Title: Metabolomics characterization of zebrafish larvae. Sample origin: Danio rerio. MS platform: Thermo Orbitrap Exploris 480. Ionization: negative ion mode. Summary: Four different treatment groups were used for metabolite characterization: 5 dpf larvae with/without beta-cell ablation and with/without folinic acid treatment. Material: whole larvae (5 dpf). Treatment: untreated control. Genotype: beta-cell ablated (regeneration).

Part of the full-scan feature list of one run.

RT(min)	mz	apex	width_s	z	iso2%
7.84	731.301	5.9e5	6	-	-
7.84	781.293	3.1e5	5	1	-
7.84	761.813	2.9e5	5	2	-
7.84	780.791	1.8e5	6	1	-
7.84	754.806	1.8e5	5	2	-
7.84	722.798	1.1e5	5	2	-
7.84	188.068	1.0e5	4	-	-
7.84	196.895	9.7e4	12	-	-
7.84	780.289	9.6e4	5	-	-
7.84	753.807	7.4e4	8	-	-
7.84	670.276	7.3e4	5	2	-
7.84	252.924	6.1e4	17	-	-
7.85	730.800	3.2e5	6	-	-
7.85	730.298	1.9e5	6	-	-
7.85	729.796	9.8e4	5	-	-
7.85	760.810	8.8e4	4	2	-
7.85	81.368	6.9e4	4	-	-
7.88	754.307	9.2e4	8	-	-
7.88	90.705	7.6e4	5	-	-
7.89	120.032	2.3e5	6	-	-
7.89	96.976	1.0e5	10	-	-
7.91	401.130	5.0e5	6	1	-
7.91	845.850	4.4e5	6	2	-
7.91	439.086	4.0e5	6	1	-
7.91	864.828	3.6e5	6	2	-
7.91	341.109	2.9e5	5	1	-
7.91	813.832	2.7e5	6	2	-
7.91	387.115	2.3e5	5	1	-
7.91	845.348	2.2e5	5	-	-
7.91	807.336	1.4e5	6	-	-
7.91	813.331	1.3e5	6	-	-
7.91	806.834	8.3e4	5	-	-
7.91	837.340	7.8e4	5	2	-
7.92	838.842	2.5e5	6	2	-
7.92	161.046	2.3e5	7	-	-
7.92	384.115	2.2e5	5	1	-
7.92	864.326	2.0e5	6	-	-
7.92	104.043	1.5e5	77	-	-
7.92	90.706	1.4e5	4	-	-
7.92	844.847	1.2e5	5	-	-
7.92	90.650	9.9e4	5	-	-
7.92	176.949	7.6e4	11	-	-
7.92	844.345	7.1e4	6	-	-
7.92	812.829	7.1e4	6	-	-
7.93	85.004	5.3e5	17	-	-
7.93	101.024	1.9e5	44	-	-
7.93	888.296	1.3e5	5	3	-
7.93	863.824	1.1e5	6	-	-
7.93	847.355	8.3e4	5	-	-
7.93	174.954	7.8e4	12	-	-
7.94	156.997	1.8e5	24	-	-
7.94	357.178	1.8e5	5	1	-
7.94	179.038	1.6e5	96	-	-
7.94	111.009	1.6e5	18	-	-
7.94	711.233	7.1e4	5	2	-
7.95	119.035	3.3e5	9	-	-
7.95	353.149	2.1e5	8	-	-
7.95	761.757	1.7e5	6	2	-
7.95	94.981	1.2e5	77	-	-
7.95	318.169	8.9e4	5	-	-
7.95	399.155	6.0e4	6	-	-
7.96	179.056	6.6e5	6	1	-
7.96	239.077	6.1e5	5	1	-
7.96	222.062	5.4e5	5	1	-
7.96	225.061	2.2e5	5	-	-
7.96	413.170	1.6e5	6	-	-
7.96	451.126	1.5e5	7	-	-
7.96	897.869	1.4e5	6	2	-
7.96	106.041	1.3e5	6	-	-
7.96	302.147	1.2e5	6	-	-
7.96	277.033	7.3e4	5	-	-
7.98	899.374	6.3e5	6	-	-
7.99	274.141	4.5e5	6	1	-
7.99	897.368	7.5e4	8	-	-
8.00	120.032	2.0e5	6	-	-
8.00	288.169	1.8e5	6	-	-
8.00	156.001	6.0e4	81	-	-
8.01	270.003	8.6e4	22	-	-
8.02	288.131	3.1e5	5	1	-
8.02	265.075	9.7e4	91	-	-
8.03	252.039	1.6e5	16	-	-
8.03	286.189	1.3e5	9	1	-
8.03	842.784	7.9e4	5	2	-
8.05	252.988	6.5e4	46	-	-
8.07	83.025	1.6e5	10	-	-
8.08	141.017	5.5e5	23	-	-
8.09	485.161	9.7e4	8	-	-
8.10	155.066	2.4e5	43	-	-
8.10	266.088	7.4e4	7	1	-
8.10	202.066	7.4e4	48	-	-
8.12	124.002	2.1e5	6	-	-
8.12	112.986	1.9e5	40	-	-
8.12	258.182	1.8e5	15	1	-
8.12	228.144	6.4e4	6	-	-
8.13	239.115	8.8e4	6	-	-
8.15	222.135	1.5e5	11	1	-
8.15	208.119	6.3e4	10	-	-
8.17	205.119	6.0e4	8	-	-
8.19	88.004	1.6e5	31	-	-
8.20	343.074	7.7e4	7	-	-
8.20	243.090	6.1e4	6	-	-
8.21	244.093	3.4e5	7	-	-
8.21	247.093	8.3e4	6	-	-
8.22	243.042	1.8e5	9	1	-
8.22	319.037	1.2e5	8	-	-
8.22	267.079	9.4e4	8	-	-
8.22	337.001	9.0e4	8	-	-
8.22	235.076	7.3e4	7	-	-
8.22	197.109	6.7e4	6	-	-
8.23	85.004	5.1e5	7	-	-
8.23	197.102	4.6e5	6	-	-
8.23	220.088	2.2e5	7	-	-
8.23	296.083	1.4e5	6	-	-
8.23	196.099	9.6e4	6	-	-
8.27	119.035	3.6e5	15	-	-
8.27	124.002	2.7e5	12	-	-
8.27	120.032	2.1e5	7	-	-
8.27	272.173	8.3e4	6	-	-
8.31	195.906	6.5e4	14	-	-
8.34	116.929	1.8e5	52	-	-
8.35	260.136	8.7e4	6	-	-
8.35	689.295	7.4e4	4	-	-
8.37	194.906	4.3e5	16	-	-
8.38	124.002	2.8e5	6	-	-
8.38	178.973	1.4e5	61	-	-
8.40	119.035	3.4e5	17	-	-
8.43	124.002	3.2e5	10	-	-
8.43	83.025	2.1e5	5	-	-
8.43	98.025	1.0e5	26	-	-
8.45	244.167	8.9e4	6	1	-
8.45	236.065	6.9e4	39	-	-
8.46	172.958	3.6e5	47	-	-
8.46	103.015	1.2e5	35	-	-
8.46	232.979	7.5e4	47	-	-
8.49	274.152	1.2e5	7	1	-
8.51	78.959	1.5e5	5	-	-
8.52	85.004	5.6e5	20	-	-
8.52	112.986	1.9e5	4	-	-
8.52	202.091	6.9e4	9	-	-
8.54	196.994	9.4e4	44	-	-
8.54	166.984	8.4e4	69	-	-
8.54	99.006	7.0e4	45	-	-
8.56	119.017	5.9e4	31	-	-
8.62	124.002	3.0e5	4	-	-
8.62	680.290	1.2e5	7	1	-
8.62	679.788	7.2e4	7	-	-
8.63	246.146	1.2e5	7	1	-
8.64	180.088	1.8e5	7	1	-
8.68	119.035	2.9e5	7	-	-
8.68	83.025	1.8e5	4	-	-
8.68	120.032	1.7e5	12	-	-
8.68	764.326	1.5e5	7	1	-
8.68	88.004	1.3e5	25	-	-
8.68	75.009	1.3e5	12	-	-
8.68	101.024	1.3e5	6	-	-
8.69	763.825	9.8e4	7	1	-
8.70	124.002	3.6e5	5	-	-
8.71	223.020	6.4e4	43	-	-
8.73	848.363	6.1e4	7	-	-
8.74	85.004	4.6e5	4	-	-
8.75	112.986	2.2e5	8	-	-
8.75	102.020	8.0e4	4	-	-
8.76	119.035	3.1e5	11	-	-
8.79	120.032	1.7e5	9	-	-
8.81	83.025	1.8e5	13	-	-
8.85	112.986	1.9e5	7	-	-
8.88	124.002	2.9e5	7	-	-
8.90	142.020	6.5e4	53	-	-
8.92	127.001	4.0e5	59	-	-
8.92	124.002	3.1e5	4	-	-
8.92	116.929	1.9e5	8	-	-
8.92	112.986	1.8e5	5	-	-
8.92	101.024	1.2e5	23	-	-
8.92	87.009	7.9e4	35	-	-
8.92	272.883	6.7e4	29	-	-
8.96	119.035	3.1e5	5	-	-
8.96	98.025	9.2e4	13	-	-
8.97	85.004	3.6e5	3	-	-
8.98	120.032	1.6e5	9	-	-
9.00	142.975	2.5e5	3	-	-
9.00	216.135	9.7e4	5	-	-
9.01	112.986	2.0e5	5	-	-
9.02	124.002	2.7e5	6	-	-
9.02	244.142	6.3e4	6	-	-
9.03	85.004	4.4e5	6	-	-
9.06	194.947	2.6e5	6	-	-
9.06	180.931	7.3e4	5	-	-
9.06	294.903	6.8e4	4	-	-
9.06	338.969	6.3e4	5	-	-
9.06	392.881	6.1e4	5	-	-
9.10	160.038	8.3e4	55	-	-
9.14	129.955	2.3e5	12	-	-
9.14	89.024	1.6e5	23	-	-
9.14	93.009	1.5e5	11	-	-
9.14	408.875	9.8e4	12	-	-
9.14	341.931	9.3e4	9	-	-
9.14	310.898	8.4e4	5	-	-
9.16	355.946	5.9e5	5	-	-
9.16	339.934	4.5e5	7	-	-
9.16	321.914	4.4e5	10	-	-
9.16	844.828	4.3e5	5	1	34
9.16	828.813	3.7e5	6	1	59
9.16	650.875	3.3e5	7	-	-
9.16	618.844	2.9e5	10	-	-
9.16	532.925	2.8e5	10	-	-
9.16	394.896	2.6e5	11	-	-
9.16	825.814	2.4e5	7	-	-
9.16	336.933	2.2e5	6	-	-
9.16	631.859	2.1e5	7	-	-
9.16	434.910	2.0e5	6	-	-
9.16	688.809	1.9e5	11	-	-
9.16	748.850	1.8e5	7	-	-
9.16	508.886	1.8e5	8	-	-
9.16	517.868	1.8e5	9	-	-
9.16	882.764	1.8e5	9	-	-
9.16	440.903	1.6e5	7	-	-
9.16	747.856	1.6e5	7	-	-
9.16	731.838	1.5e5	7	-	-
9.16	729.836	1.4e5	7	-	-
9.16	71.876	1.2e5	7	-	-
9.16	770.772	1.2e5	8	-	-
9.16	713.821	1.0e5	7	-	-
9.16	342.925	1.0e5	11	-	-
9.16	616.886	9.4e4	9	-	-
9.16	534.923	9.4e4	14	-	-
9.16	323.912	9.4e4	14	-	-
9.16	733.836	9.3e4	6	-	-
9.16	868.748	9.1e4	11	-	-
9.16	258.964	9.1e4	11	-	-
9.16	813.802	8.1e4	7	-	-
9.16	88.237	7.6e4	11	-	-
9.17	122.960	3.1e5	5	-	-
9.17	296.919	1.6e5	16	-	-
9.17	630.902	1.5e5	7	-	-
9.17	786.785	1.4e5	14	-	-
9.17	436.946	1.4e5	11	-	-
9.17	257.970	1.3e5	5	-	-
9.17	241.948	1.2e5	8	-	-
9.17	450.962	1.1e5	8	-	-
9.17	687.814	9.9e4	6	-	-
9.17	292.924	9.7e4	6	-	-
9.17	256.973	8.8e4	11	-	-
9.17	421.889	8.5e4	12	-	-
9.17	617.843	7.5e4	5	-	-
9.17	126.955	6.5e4	14	-	-
9.17	454.899	6.3e4	11	-	-
9.18	827.813	7.8e4	8	-	-
9.19	435.905	4.8e5	5	-	-
9.19	732.836	3.8e5	7	-	-
9.19	419.891	3.3e5	5	-	-
9.19	420.932	1.8e5	7	-	-
9.19	588.834	1.8e5	11	-	-
9.19	716.821	1.7e5	7	-	-
9.19	672.795	1.7e5	10	-	-
9.19	843.832	1.7e5	7	-	-
9.19	620.843	1.5e5	7	-	-
9.19	538.881	1.4e5	10	-	-
9.19	615.845	1.2e5	5	-	-
9.19	325.908	1.0e5	9	-	-
9.19	811.797	9.9e4	8	-	-
9.19	606.863	9.2e4	14	-	-
9.19	252.039	8.8e4	11	-	-
9.19	146.035	8.5e4	5	-	-
9.19	390.901	8.3e4	12	-	-
9.19	526.833	8.2e4	13	-	-
9.19	423.887	8.1e4	9	-	-
9.19	391.896	6.4e4	7	-	-
9.20	408.911	6.7e5	12	-	-
9.20	337.928	6.0e5	5	-	-
9.20	237.953	5.2e5	10	-	-
9.20	434.948	5.1e5	9	-	-
9.20	125.960	5.0e5	12	-	-
9.20	356.940	4.1e5	5	-	-
9.20	629.860	3.8e5	5	-	-
9.20	520.868	3.7e5	11	1	61
9.20	506.888	3.6e5	12	1	-
9.20	686.811	2.8e5	12	-	-
9.20	339.923	2.4e5	5	-	-
9.20	424.889	2.3e5	9	-	-
9.20	784.787	2.2e5	11	1	-
9.20	727.837	2.0e5	5	-	-
9.20	492.873	2.0e5	3	-	-
9.20	326.912	1.5e5	12	-	-
9.20	226.936	1.4e5	13	-	-
9.20	604.865	1.4e5	9	-	-
9.20	884.762	9.9e4	12	-	-
9.20	718.820	8.6e4	12	-	-
9.20	396.970	7.6e4	10	-	-
9.20	674.794	7.4e4	9	-	-
9.20	619.845	7.0e4	11	-	-
9.20	506.852	6.6e4	9	-	-
9.20	734.834	6.5e4	7	-	-
9.21	111.020	8.7e4	15	-	-
9.21	814.797	7.7e4	12	-	-
9.24	98.025	1.3e5	5	-	-
9.24	92.025	7.6e4	3	-	-
9.25	119.035	5.1e5	14	-	-
9.25	156.984	4.8e5	7	-	-
9.25	312.933	1.3e5	15	-	-
9.25	130.958	8.0e4	16	-	-
9.25	643.089	6.8e4	9	-	-
9.26	201.017	3.6e5	18	-	-
9.26	102.020	1.1e5	24	-	-
9.26	113.036	8.4e4	5	-	-
9.26	145.969	7.6e4	12	-	-
9.26	86.025	7.0e4	9	-	-
9.26	518.909	6.9e4	7	-	-
9.26	409.915	6.9e4	11	-	-
9.27	310.934	5.9e5	10	-	-
9.27	410.910	2.3e5	10	-	-
9.27	112.052	1.6e5	36	-	-
9.27	330.880	1.5e5	11	-	-
9.27	428.856	1.3e5	14	-	-
9.27	298.994	6.3e4	5	-	-
9.27	490.857	6.0e4	10	-	-
9.28	114.980	1.4e5	10	-	-
9.28	158.970	1.2e5	17	-	-
9.34	96.009	7.3e4	9	-	-
9.35	83.025	3.3e5	3	-	-
9.35	106.041	1.6e5	3	-	-
9.35	109.041	1.2e5	3	-	-
9.35	294.903	1.1e5	10	-	-
9.35	97.041	1.0e5	3	-	-
9.35	91.030	7.7e4	3	-	-
9.35	392.880	6.0e4	9	-	-
9.36	124.002	3.0e5	8	-	-
9.36	103.015	1.5e5	21	-	-
9.37	96.970	5.1e5	18	-	-
9.37	187.001	9.6e4	5	-	-
9.38	112.986	1.9e5	3	-	-
9.38	109.986	1.4e5	3	-	-
9.40	154.062	4.3e5	8	-	-
9.40	434.948	4.0e5	5	-	-
9.40	322.955	3.6e5	5	1	16
9.40	420.932	2.0e5	5	1	20
9.40	294.961	1.5e5	5	-	-
9.40	516.951	1.5e5	5	-	-
9.40	392.938	1.4e5	3	-	-
9.40	203.056	1.2e5	7	-	-
9.40	502.936	7.3e4	5	-	-
9.40	308.940	6.7e4	5	-	-
9.40	314.906	6.0e4	3	-	-
9.41	319.956	6.1e4	5	-	-
9.42	404.959	2.9e5	5	-	-
9.42	224.978	2.8e5	7	-	-
9.42	376.964	1.3e5	5	-	-
9.42	390.943	6.9e4	5	-	-
9.43	168.028	7.3e4	14	-	-
9.44	418.974	6.2e5	5	1	15
9.44	109.986	4.7e5	3	-	-
9.44	500.977	2.9e5	8	1	22
9.44	278.987	1.9e5	13	-	-
9.44	568.964	1.5e5	7	-	-
9.44	292.966	1.5e5	11	-	-
9.44	486.962	1.5e5	5	-	-
9.44	303.982	1.1e5	10	-	-
9.44	458.967	8.7e4	4	-	-
9.44	298.932	7.8e4	7	-	-
9.44	598.954	6.8e4	7	-	-
9.44	472.946	6.2e4	9	-	-
9.45	120.032	2.6e5	29	-	-
9.45	582.980	2.3e5	7	1	-
9.45	456.972	1.3e5	9	-	-
9.45	664.983	1.2e5	7	-	-
9.45	346.974	9.8e4	13	-	-
9.45	129.056	7.1e4	5	-	-
9.45	202.091	6.5e4	10	-	-
9.48	99.006	4.4e5	7	-	-
9.48	106.986	1.9e5	14	-	-
9.48	428.977	7.1e4	13	-	-
9.49	109.041	7.4e4	7	-	-
9.50	83.025	3.9e5	3	-	-
9.50	98.025	1.7e5	4	-	-
9.50	538.975	1.3e5	9	-	-
9.50	385.985	1.3e5	7	-	-
9.50	106.041	1.1e5	7	-	-
9.50	650.967	1.1e5	7	-	-
9.50	95.025	1.1e5	8	-	-
9.50	620.978	9.0e4	7	-	-
9.50	431.052	8.4e4	9	-	-
9.50	658.954	8.2e4	6	-	-
9.50	656.997	8.1e4	6	-	-
9.50	426.961	7.4e4	8	-	-
9.50	746.986	7.0e4	7	-	-
9.50	283.029	6.9e4	14	-	-
9.50	797.041	6.6e4	5	-	-
9.50	813.016	6.5e4	6	-	-
9.50	264.971	6.4e4	17	-	-
9.50	114.020	6.1e4	15	-	-
9.50	702.981	5.9e4	4	-	-
9.51	537.017	6.8e5	4	1	-
9.51	567.006	6.5e5	4	1	8
9.51	470.987	5.8e5	10	1	6
9.51	633.035	5.1e5	4	1	-
9.51	206.005	4.6e5	9	-	-
9.51	552.990	3.8e5	7	1	-
9.51	649.009	3.5e5	6	1	13
9.51	440.998	3.3e5	7	-	-
9.51	619.019	3.2e5	5	1	-
9.51	288.008	2.9e5	8	-	-
